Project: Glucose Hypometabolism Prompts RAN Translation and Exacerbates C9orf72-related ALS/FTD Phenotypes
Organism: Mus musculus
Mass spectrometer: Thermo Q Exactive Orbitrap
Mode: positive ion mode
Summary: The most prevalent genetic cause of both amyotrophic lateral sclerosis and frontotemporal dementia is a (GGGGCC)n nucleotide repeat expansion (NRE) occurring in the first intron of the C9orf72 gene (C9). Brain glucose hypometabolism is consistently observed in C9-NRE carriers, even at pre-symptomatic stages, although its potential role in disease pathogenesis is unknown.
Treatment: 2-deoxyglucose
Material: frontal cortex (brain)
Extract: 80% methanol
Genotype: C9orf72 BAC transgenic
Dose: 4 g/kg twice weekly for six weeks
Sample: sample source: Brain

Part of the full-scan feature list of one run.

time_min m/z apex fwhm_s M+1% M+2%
5.20 290.085 1.6e5 11 - -
5.20 487.266 1.6e5 22 - -
5.20 533.637 9.0e4 23 - -
5.20 448.074 7.6e4 22 - -
5.20 366.071 7.4e4 21 - -
5.20 449.258 7.1e4 14 - -
5.20 176.037 6.2e4 10 - -
5.20 736.432 5.7e4 11 - -
5.20 441.285 5.3e4 18 - -
5.20 178.071 4.9e4 12 - -
5.22 142.122 3.2e5 46 - -
5.22 309.130 2.5e5 14 - -
5.22 609.036 2.0e5 17 - -
5.22 565.167 1.3e5 10 - -
5.22 457.029 1.2e5 29 - -
5.22 491.965 1.1e5 13 - -
5.22 587.149 1.0e5 12 - -
5.22 511.665 8.6e4 31 - -
5.22 536.335 8.5e4 21 - -
5.22 112.112 8.2e4 198 - -
5.22 542.188 7.5e4 12 - -
5.22 311.114 7.0e4 17 - -
5.22 779.454 6.4e4 18 - -
5.22 384.230 6.0e4 6 - -
5.22 403.263 5.7e4 25 - -
5.22 131.081 5.3e4 129 - -
5.24 192.138 2.0e5 26 - -
5.24 186.091 1.6e5 45 - -
5.24 270.147 1.5e5 23 - -
5.24 503.817 1.3e5 22 - -
5.24 360.737 1.3e5 23 - -
5.24 242.113 1.2e5 17 - -
5.24 395.256 9.7e4 18 - -
5.24 382.750 9.3e4 16 - -
5.24 651.379 8.7e4 14 - -
5.24 337.203 8.3e4 19 - -
5.24 160.169 7.3e4 6 - -
5.24 633.167 7.2e4 13 - -
5.24 740.456 6.8e4 18 - -
5.24 387.217 6.5e4 11 - -
